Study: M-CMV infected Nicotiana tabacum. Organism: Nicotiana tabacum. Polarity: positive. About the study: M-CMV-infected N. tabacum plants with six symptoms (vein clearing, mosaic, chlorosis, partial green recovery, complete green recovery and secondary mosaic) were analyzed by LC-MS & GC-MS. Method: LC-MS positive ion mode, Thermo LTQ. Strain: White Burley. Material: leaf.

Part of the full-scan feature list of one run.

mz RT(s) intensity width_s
394.0 45 1.1e4 3
234.2 45 2.7e4 2
515.1 45 1.1e4 2
370.3 46 4.0e4 2
255.2 46 2.7e4 3
111.0 46 2.1e4 4
251.1 46 1.8e4 3
143.1 46 1.4e4 27
372.2 47 2.0e4 2
369.5 47 1.9e4 3
244.3 47 1.8e4 3
220.2 47 1.3e4 2
225.1 48 3.3e4 5
104.0 48 6.0e4 2
274.2 48 5.4e4 2
167.1 48 3.0e4 14
224.2 48 2.0e4 13
165.1 48 1.4e4 13
215.2 48 1.2e4 2
265.3 48 1.0e4 2
136.1 49 1.9e4 2
783.0 49 3.4e4 2
343.1 49 2.7e4 2
396.1 49 2.2e4 4
517.0 49 1.4e4 2
836.0 49 1.4e4 3
712.8 49 1.2e4 2
440.6 49 1.1e4 3
381.2 49 1.1e4 5
325.2 49 5.7e4 2
145.0 49 5.4e4 3
738.1 49 4.3e4 2
701.3 49 4.0e4 2
127.1 49 3.8e4 2
522.2 49 2.8e4 2
97.0 49 1.6e4 2
684.0 49 1.3e4 3
123.1 50 1.9e4 15
218.2 50 1.5e4 2
700.6 50 1.5e4 3
269.2 50 1.3e4 2
261.2 50 1.0e4 4
342.4 50 1.0e4 2
179.1 50 5.2e4 2
246.2 50 2.9e4 5
365.3 50 2.3e4 4
254.3 51 1.7e4 1
264.2 51 5.3e4 2
265.2 51 1.9e4 2
283.1 51 1.7e4 2
244.3 51 4.5e4 2
380.1 51 2.3e4 2
197.2 51 1.4e4 15
306.2 51 1.2e4 2
182.1 52 3.9e4 4
190.1 52 3.2e4 3
248.0 52 2.7e4 4
247.3 52 2.6e4 2
228.1 52 1.9e4 2
464.1 52 1.0e4 2
206.2 52 5.3e4 4
162.1 52 4.6e4 2
293.1 52 2.7e4 2
584.0 52 2.6e4 6
240.1 52 1.6e4 4
249.1 53 3.6e4 2
245.2 53 2.4e4 2
134.1 53 2.0e4 5
405.1 53 1.1e4 5
236.2 53 3.4e4 2
203.1 53 3.0e4 2
157.1 53 2.9e4 5
178.1 53 1.1e4 3
436.8 53 1.7e4 3
419.8 53 1.3e4 2
244.2 54 5.0e4 2
209.1 54 2.6e4 3
369.0 54 5.6e4 2
271.2 54 1.7e4 2
192.1 55 3.4e4 3
413.9 55 2.7e4 2
132.1 55 2.7e4 3
610.2 55 2.1e4 2
327.1 55 1.2e4 3
220.1 55 1.9e4 3
522.1 55 1.3e4 2
624.2 55 1.2e4 3
266.0 55 1.1e4 5
256.1 56 5.6e4 2
88.0 56 2.7e4 13
188.1 56 1.2e4 2
153.0 56 5.2e4 2
303.3 56 2.8e4 2
341.2 56 4.4e4 3
212.1 56 3.1e4 2
284.2 56 1.2e4 3
487.1 57 4.8e4 1
395.2 57 2.7e4 2
208.1 57 1.9e4 5
396.0 57 2.6e4 2
235.1 57 1.7e4 2
400.1 58 2.5e4 2
515.4 58 2.1e4 2
234.1 58 1.4e4 10
233.2 58 1.9e4 2
91.0 58 1.8e4 31
305.2 58 1.1e4 9
446.2 58 1.0e4 2
484.3 59 1.2e4 2
219.1 59 5.3e4 3
186.1 59 3.4e4 6
174.1 60 4.7e4 3
217.2 60 2.3e4 3
86.0 60 2.1e4 2
218.2 60 1.2e4 3
346.1 60 2.2e4 2
522.1 60 1.1e4 3
662.2 60 1.0e4 2
222.1 61 1.4e4 4
299.2 61 1.0e4 2
189.1 62 2.0e4 3
325.1 62 1.8e4 3
391.2 63 1.8e4 22
128.1 63 1.6e4 2
87.1 63 1.6e4 2
238.1 64 5.6e4 2
427.1 64 4.2e4 2
233.1 64 1.7e4 2
245.1 64 2.0e4 2
426.5 64 1.4e4 2
390.1 64 1.4e4 2
297.0 64 1.0e4 2
448.0 65 3.4e4 2
99.0 65 2.3e4 2
338.2 65 2.2e4 2
243.0 65 1.6e4 2
247.2 65 1.6e4 2
416.0 65 1.6e4 2
189.1 65 1.2e4 2
254.0 65 1.2e4 2
284.2 66 1.0e4 4
142.2 66 5.2e4 1
228.1 66 1.7e4 2
321.9 66 1.3e4 5
661.9 66 3.4e4 2
358.2 66 2.2e4 3
402.8 66 2.1e4 3
226.1 66 2.0e4 3
719.2 66 1.9e4 2
451.1 66 1.3e4 2
510.0 67 4.4e4 2
415.1 67 4.2e4 2
107.1 67 4.2e4 2
511.0 67 3.3e4 2
513.0 67 1.4e4 3
431.1 67 3.4e4 3
169.1 67 3.3e4 4
263.2 67 2.6e4 2
175.1 67 2.1e4 3
657.2 67 1.5e4 2
114.1 68 4.5e4 2
237.1 68 1.1e4 4
301.9 68 1.0e4 2
215.2 68 5.9e4 2
220.1 68 1.6e4 2
115.2 68 1.2e4 3
222.1 68 1.2e4 2
113.1 68 1.1e4 5
182.0 69 2.4e4 3
177.1 69 1.4e4 2
178.1 69 1.1e4 2
206.1 69 2.8e4 3
344.2 69 2.1e4 3
341.1 69 1.6e4 2
457.0 69 1.4e4 2
194.2 69 6.1e4 2
624.1 69 4.4e4 2
286.1 69 2.5e4 2
231.2 69 2.4e4 2
158.3 69 1.5e4 1
189.2 69 1.5e4 3
192.2 69 1.0e4 3
190.1 70 3.5e4 2
423.3 70 3.2e4 1
424.3 70 1.6e4 3
308.2 70 1.3e4 3
441.9 70 1.1e4 5
362.9 70 3.3e4 1
589.0 70 3.0e4 2
549.6 70 1.1e4 4
267.3 70 1.1e4 3
321.8 70 1.1e4 2
590.4 70 1.0e4 3
314.2 71 1.9e4 4
304.2 71 1.8e4 2
515.5 72 1.1e4 4
441.0 72 3.8e4 8
323.3 72 2.4e4 3
360.5 73 3.0e4 2
363.0 73 2.4e4 2
